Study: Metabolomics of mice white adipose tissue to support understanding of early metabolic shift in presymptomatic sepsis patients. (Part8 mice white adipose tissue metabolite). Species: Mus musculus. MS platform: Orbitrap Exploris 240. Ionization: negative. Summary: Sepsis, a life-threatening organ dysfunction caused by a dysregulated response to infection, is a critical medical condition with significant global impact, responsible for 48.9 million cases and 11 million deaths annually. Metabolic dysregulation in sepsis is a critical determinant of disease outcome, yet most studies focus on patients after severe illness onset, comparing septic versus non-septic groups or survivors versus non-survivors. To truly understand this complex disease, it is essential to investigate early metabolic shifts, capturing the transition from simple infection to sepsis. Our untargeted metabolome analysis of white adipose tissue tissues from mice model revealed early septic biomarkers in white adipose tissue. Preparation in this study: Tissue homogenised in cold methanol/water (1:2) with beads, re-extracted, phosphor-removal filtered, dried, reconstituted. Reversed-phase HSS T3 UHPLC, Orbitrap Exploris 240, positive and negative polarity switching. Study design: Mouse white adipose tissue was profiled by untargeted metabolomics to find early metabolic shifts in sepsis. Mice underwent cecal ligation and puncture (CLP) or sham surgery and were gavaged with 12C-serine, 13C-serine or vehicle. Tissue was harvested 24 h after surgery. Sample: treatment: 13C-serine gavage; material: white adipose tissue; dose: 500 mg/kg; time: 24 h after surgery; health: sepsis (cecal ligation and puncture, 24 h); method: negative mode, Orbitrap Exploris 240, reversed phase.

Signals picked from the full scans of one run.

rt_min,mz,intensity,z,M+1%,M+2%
1.02,326.793,3.5e4,-,-,-
1.02,260.919,3.4e4,-,-,-
1.02,157.881,3.4e4,-,-,-
1.02,203.868,3.1e4,-,-,-
1.02,276.914,3.0e4,-,-,-
1.06,98.907,1.9e5,-,-,-
1.06,226.966,1.1e5,-,-,-
1.06,100.905,6.5e4,-,-,-
1.07,242.944,1.3e5,-,-,-
1.07,192.929,7.3e4,-,-,-
1.08,326.903,1.8e5,-,-,-
1.08,258.916,1.7e5,-,-,-
1.08,213.086,1.3e5,-,-,-
1.08,632.819,1.0e5,-,-,-
1.08,130.958,8.9e4,-,-,-
1.08,84.991,8.1e4,-,-,-
1.08,416.978,6.5e4,-,-,-
1.08,196.894,4.8e4,-,-,-
1.08,299.919,3.8e4,-,-,-
1.10,146.946,4.4e4,-,-,-
1.13,225.062,2.0e5,-,-,-
1.13,203.087,1.3e5,-,-,-
1.14,203.074,1.6e5,-,-,-
1.15,193.035,1.2e5,-,-,-
1.15,222.811,1.2e5,-,-,-
1.16,243.755,2.0e5,-,-,-
1.16,108.012,1.2e5,-,-,-
1.17,206.840,1.3e5,-,-,-
1.18,211.831,1.7e5,-,-,-
1.18,181.838,1.6e5,-,-,-
1.18,159.855,1.5e5,-,-,-
1.18,208.837,1.0e5,-,-,-
1.19,224.827,1.6e5,-,-,-
1.19,127.051,9.7e4,-,-,-
1.19,258.819,6.9e4,-,-,-
1.19,145.941,5.2e4,-,-,-
1.19,270.935,4.9e4,-,-,-
1.21,141.868,1.7e5,-,-,-
1.21,242.916,1.5e5,-,-,-
1.21,222.830,1.5e5,-,-,-
1.21,244.913,1.2e5,-,-,-
1.21,143.865,9.9e4,-,-,-
1.21,256.822,6.4e4,-,-,-
1.22,195.051,1.4e5,-,-,-
1.22,131.083,9.1e4,-,-,-
1.22,191.855,8.6e4,-,-,-
1.22,240.973,7.2e4,-,-,-
1.22,245.043,6.5e4,-,-,-
1.22,138.860,3.8e4,-,-,-
1.23,170.833,1.9e5,-,-,-
1.23,272.908,1.8e5,-,-,-
1.23,306.888,1.8e5,-,-,-
1.23,232.931,1.7e5,-,-,-
1.23,308.884,1.5e5,-,-,-
1.23,225.062,1.4e5,-,-,-
1.23,172.830,1.3e5,-,-,-
1.23,188.941,1.2e5,-,-,-
1.23,119.035,1.2e5,-,-,-
1.23,245.971,1.1e5,-,-,-
1.23,161.045,1.1e5,-,-,-
1.23,113.024,9.9e4,-,-,-
1.23,157.931,9.1e4,-,-,-
1.23,71.014,8.4e4,-,-,-
1.23,101.024,8.2e4,-,-,-
1.23,300.039,7.8e4,-,-,-
1.23,185.947,7.8e4,-,-,-
1.23,229.937,7.7e4,-,-,-
1.23,102.056,6.8e4,-,-,-
1.23,385.901,6.1e4,-,-,-
1.23,143.035,5.8e4,-,-,-
1.23,175.942,5.3e4,-,-,-
1.23,253.050,4.7e4,-,-,-
1.23,162.830,3.4e4,-,-,-
1.24,347.928,1.6e5,1,28,49
1.24,329.917,1.6e5,-,-,-
1.24,367.891,1.5e5,-,-,-
1.24,365.894,1.3e5,1,36,-
1.24,331.914,1.3e5,-,-,-
1.24,337.902,1.1e5,-,-,-
1.24,293.049,9.4e4,-,-,-
1.24,205.052,9.2e4,-,-,-
1.24,263.852,8.3e4,-,-,-
1.24,383.905,7.7e4,-,-,-
1.24,364.899,5.7e4,-,-,-
1.24,229.882,5.5e4,-,-,-
1.24,222.985,5.3e4,-,-,-
1.24,323.979,5.2e4,-,-,-
1.24,176.979,3.8e4,-,-,-
1.25,395.857,1.6e5,-,-,-
1.25,313.950,1.5e5,-,-,-
1.25,326.927,7.3e4,-,-,-
1.25,183.879,5.7e4,-,-,-
1.25,315.947,5.4e4,-,-,-
1.25,277.973,4.7e4,-,-,-
1.25,195.904,3.3e4,-,-,-
1.26,221.852,1.2e5,1,27,86
1.26,273.827,8.4e4,-,-,-
1.26,275.926,8.2e4,-,-,-
1.26,275.824,7.0e4,-,-,-
1.26,244.877,6.9e4,-,-,-
1.26,139.985,6.7e4,-,-,-
1.26,297.775,6.6e4,-,-,-
1.26,184.879,5.0e4,-,-,-
1.26,246.874,4.7e4,-,-,-
1.26,225.846,3.5e4,-,-,-
1.27,249.808,8.1e4,-,-,-
1.27,162.850,3.5e4,-,-,-
1.28,194.103,1.3e5,-,-,-
1.28,308.099,9.4e4,-,-,-
1.28,297.955,4.4e4,-,-,-
1.29,203.844,1.4e5,-,-,-
1.30,219.863,2.0e5,-,-,-
1.30,129.867,1.9e5,-,-,-
1.30,174.088,1.1e5,-,-,-
1.30,131.083,8.8e4,-,-,-
1.30,238.858,8.4e4,-,-,-
1.30,333.932,7.2e4,-,-,-
1.30,239.115,5.8e4,-,-,-
1.30,335.929,4.1e4,-,-,-
1.30,173.876,3.6e4,-,-,-
1.30,217.851,3.3e4,-,-,-
1.32,189.870,1.3e5,-,-,-
1.32,123.878,1.1e5,-,-,-
1.32,213.873,1.1e5,-,-,-
1.32,143.884,8.8e4,-,-,-
1.32,228.846,7.9e4,-,-,-
1.32,145.881,6.8e4,-,-,-
1.32,230.843,5.5e4,-,-,-
1.32,171.879,4.8e4,-,-,-
1.32,191.867,4.0e4,-,-,-
1.33,237.934,1.6e5,-,-,-
1.33,265.851,9.3e4,-,-,-
1.33,267.848,6.6e4,-,-,-
1.33,277.904,6.2e4,-,-,-
1.33,239.931,5.2e4,-,-,-
1.33,240.855,4.9e4,-,-,-
1.33,247.962,4.1e4,-,-,-
1.33,238.875,4.1e4,-,-,-
1.33,283.856,3.7e4,-,-,-
1.33,162.893,3.3e4,-,-,-
1.34,344.947,1.8e5,-,-,-
1.34,334.076,1.7e5,-,-,-
1.34,380.924,1.1e5,-,-,-
1.34,382.921,1.1e5,-,-,-
1.34,313.881,1.0e5,-,-,-
1.34,346.944,9.9e4,-,-,-
1.34,354.976,6.4e4,-,-,-
1.34,232.764,4.4e4,-,-,-
1.34,308.971,4.3e4,-,-,-
1.34,234.761,3.0e4,-,-,-
1.35,283.939,8.8e4,-,-,-
1.35,110.985,8.6e4,-,-,-
1.35,284.947,6.3e4,-,-,-
1.35,271.915,5.8e4,-,-,-
1.35,174.829,5.6e4,-,-,-
1.35,307.892,4.9e4,-,-,-
1.35,266.088,3.7e4,-,-,-
1.36,170.833,2.0e5,1,5,70
1.36,168.836,1.7e5,-,-,-
1.36,306.083,1.5e5,-,-,-
1.36,238.911,1.1e5,-,-,-
1.36,155.884,1.0e5,-,-,-
1.36,253.879,8.5e4,-,-,-
1.36,251.882,8.3e4,-,-,-
1.36,177.933,6.7e4,-,-,-
1.36,240.908,6.1e4,-,-,-
1.36,157.881,5.3e4,-,-,-
1.36,293.921,5.1e4,-,-,-
1.36,274.918,4.6e4,-,-,-
1.36,185.894,3.3e4,-,-,-
1.36,149.918,3.1e4,-,-,-
1.37,157.037,1.1e5,-,-,-
1.37,235.962,1.1e5,-,-,-
1.37,335.887,1.0e5,-,-,-
1.37,110.976,8.0e4,-,-,-
1.37,227.931,6.6e4,-,-,-
1.37,118.993,6.4e4,-,-,-
1.37,481.818,5.7e4,-,-,-
1.37,283.078,5.4e4,-,-,-
1.37,471.789,4.0e4,-,-,-
1.38,300.040,2.0e5,-,-,-
1.38,339.838,1.5e5,1,17,38
1.38,161.004,1.1e5,-,-,-
1.38,207.009,9.4e4,-,-,-
1.38,190.077,7.3e4,-,-,-
1.38,138.860,6.3e4,-,-,-
1.38,264.925,3.8e4,-,-,-
1.38,227.004,3.4e4,-,-,-
1.38,272.054,3.2e4,-,-,-
1.39,138.907,8.9e4,-,-,-
1.39,182.897,8.8e4,-,-,-
1.39,92.920,8.8e4,-,-,-
1.39,146.082,8.0e4,-,-,-
1.39,349.868,7.4e4,-,-,-
1.39,315.085,6.4e4,-,-,-
1.39,130.875,5.5e4,-,-,-
1.39,246.955,4.4e4,-,-,-
1.39,297.042,4.3e4,-,-,-
1.39,360.082,3.7e4,-,-,-
1.41,206.103,1.3e5,-,-,-
